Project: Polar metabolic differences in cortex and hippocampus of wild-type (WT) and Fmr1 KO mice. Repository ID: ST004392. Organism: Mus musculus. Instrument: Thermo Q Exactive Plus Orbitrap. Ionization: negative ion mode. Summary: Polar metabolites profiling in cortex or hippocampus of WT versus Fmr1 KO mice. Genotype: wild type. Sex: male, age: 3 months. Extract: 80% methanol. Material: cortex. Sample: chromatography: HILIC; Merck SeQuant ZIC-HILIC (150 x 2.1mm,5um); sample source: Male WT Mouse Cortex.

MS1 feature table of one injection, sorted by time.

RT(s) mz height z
651 118.040 6.0e4 -
651 338.049 5.3e4 -
651 731.105 4.6e4 -
651 110.035 4.5e4 -
651 103.002 4.4e4 -
651 172.062 3.7e4 -
652 614.144 2.5e5 1
652 329.028 7.4e4 -
653 633.128 4.2e5 1
653 272.089 1.3e5 -
653 80.964 7.4e4 -
653 709.121 6.8e4 -
653 246.062 5.0e4 -
654 259.013 1.0e5 -
654 308.978 8.3e4 -
654 204.998 8.3e4 -
654 655.110 5.1e4 -
654 206.030 4.7e4 -
656 306.006 1.4e5 1
656 420.092 4.1e4 -
656 325.071 9.3e4 1
657 129.018 3.5e5 -
657 229.046 2.2e5 1
657 85.028 1.9e5 -
657 293.534 8.1e4 -
657 276.021 4.7e4 -
657 208.028 3.7e4 -
657 247.057 3.4e5 1
657 324.919 9.6e4 -
657 302.065 4.9e4 -
659 87.007 3.5e5 -
659 155.107 3.8e4 -
659 554.123 3.7e4 -
659 298.024 3.6e4 -
660 115.075 3.4e5 -
660 83.024 1.7e5 -
660 145.051 1.7e5 -
660 186.078 7.3e4 -
660 191.003 6.6e4 -
660 124.051 5.3e4 -
660 191.107 4.2e4 -
660 519.995 7.9e4 1
661 191.010 2.3e5 -
661 131.070 3.7e4 -
662 371.974 3.7e4 -
663 85.028 3.4e5 -
663 138.970 2.5e5 -
663 561.978 8.3e4 1
663 174.936 8.1e4 -
663 191.007 6.6e4 -
663 504.930 6.0e4 -
663 328.044 5.9e4 -
663 293.045 5.6e4 -
663 186.114 3.7e4 -
663 339.992 8.5e4 -
663 442.049 4.5e4 -
663 282.084 4.5e4 -
663 372.984 4.1e4 -
663 441.992 3.9e4 -
664 360.971 6.4e4 -
664 885.043 6.3e4 -
664 404.044 5.3e4 -
664 194.936 4.7e4 -
664 173.117 3.8e4 -
665 482.962 3.7e5 1
665 463.999 1.7e5 -
665 237.099 3.9e4 -
666 463.986 1.4e5 -
666 168.990 6.0e4 -
666 199.133 3.8e4 -
667 180.521 1.2e5 -
667 190.991 6.6e4 -
667 130.022 4.9e4 -
669 191.012 2.8e5 -
669 90.026 2.1e5 -
669 372.971 1.4e5 -
669 191.033 8.3e4 -
669 621.038 6.2e4 -
669 167.503 5.3e4 -
669 111.012 5.2e4 -
669 357.998 4.7e4 -
670 191.028 3.9e5 -
670 132.056 3.6e5 -
670 145.051 3.5e5 -
670 83.024 3.0e5 -
670 148.051 2.6e5 -
670 122.035 2.3e5 -
670 134.035 2.2e5 -
670 136.051 2.1e5 -
670 131.035 2.1e5 -
670 91.029 2.0e5 -
670 163.062 1.9e5 -
670 121.051 1.8e5 -
670 130.040 1.8e5 -
670 120.056 1.7e5 -
670 118.040 1.6e5 -
670 171.066 1.6e5 -
670 157.051 1.4e5 -
670 175.062 1.4e5 -
670 159.065 1.3e5 -
670 92.024 1.3e5 -
670 133.051 1.3e5 -
670 105.045 1.2e5 -
670 293.997 1.2e5 -
670 147.066 1.1e5 -
670 82.040 9.7e4 -
670 194.927 9.7e4 -
670 95.024 9.6e4 -
670 110.035 9.4e4 -
670 186.078 8.9e4 -
670 162.066 8.8e4 -
670 191.104 8.3e4 -
670 191.001 5.9e4 -
670 86.023 4.1e4 -
670 228.089 3.7e4 -
670 225.089 3.7e4 -
670 539.984 5.6e4 -
672 358.055 2.9e5 1
672 217.016 8.2e4 -
672 154.998 8.0e4 -
672 230.999 7.4e4 -
672 93.016 4.3e4 -
672 344.039 3.8e4 -
673 212.989 2.3e5 -
673 126.988 1.0e5 -
673 98.955 9.1e4 -
673 130.997 6.5e4 -
673 137.060 4.3e4 -
673 126.055 3.9e4 -
673 214.986 3.6e4 -
675 625.187 1.6e5 1
676 88.039 4.0e5 -
676 931.931 7.1e4 -
676 191.002 6.2e4 -
676 103.039 5.0e4 -
676 113.012 4.7e4 -
676 216.909 4.6e4 -
676 638.031 4.1e4 -
676 310.969 4.3e4 -
677 143.107 3.0e5 -
677 90.970 2.9e5 -
677 147.029 2.1e5 -
677 560.034 7.8e4 -
677 118.941 7.8e4 -
677 986.457 7.5e4 -
677 191.005 6.8e4 -
677 213.001 6.4e4 -
677 194.027 5.7e4 -
679 432.971 9.7e4 -
679 128.071 7.9e4 -
679 79.956 7.0e4 -
679 187.144 6.7e4 -
679 191.039 5.4e4 -
679 140.965 4.3e4 -
679 304.068 4.4e4 -
680 368.999 1.8e5 -
680 187.024 9.7e4 -
680 931.653 8.1e4 -
680 190.933 5.7e4 -
680 190.995 3.7e4 -
682 481.978 6.1e4 -
682 262.006 5.1e4 -
683 525.020 3.7e5 -
683 115.075 3.2e5 -
683 201.113 4.6e4 -
685 301.531 1.3e5 2
685 208.534 7.6e4 -
685 231.532 5.8e4 -
685 382.101 4.1e4 -
685 157.013 4.0e4 -
685 254.982 4.8e4 -
686 121.028 3.3e5 -
686 130.086 2.9e5 -
686 605.074 2.4e5 1
686 484.049 2.2e5 1
686 282.029 1.4e5 -
686 526.023 5.3e4 1
686 131.070 3.7e4 -
686 626.053 5.9e4 1
686 292.892 4.9e4 -
688 399.010 8.6e4 -
689 432.126 1.3e5 -
691 922.486 1.6e5 -
691 885.627 1.1e5 -
691 885.746 8.3e4 -
692 216.135 7.2e4 -
692 108.019 4.0e4 -
693 134.035 8.2e4 -
693 157.051 7.2e4 -
693 121.051 6.3e4 -
693 148.051 5.8e4 -
693 136.050 5.7e4 -
693 962.855 5.6e4 -
693 162.066 4.1e4 -
693 150.066 3.7e4 -
695 163.061 5.9e4 -
698 131.081 1.2e5 -
698 922.610 1.2e5 -
698 885.668 5.6e4 -
698 89.020 3.8e4 -
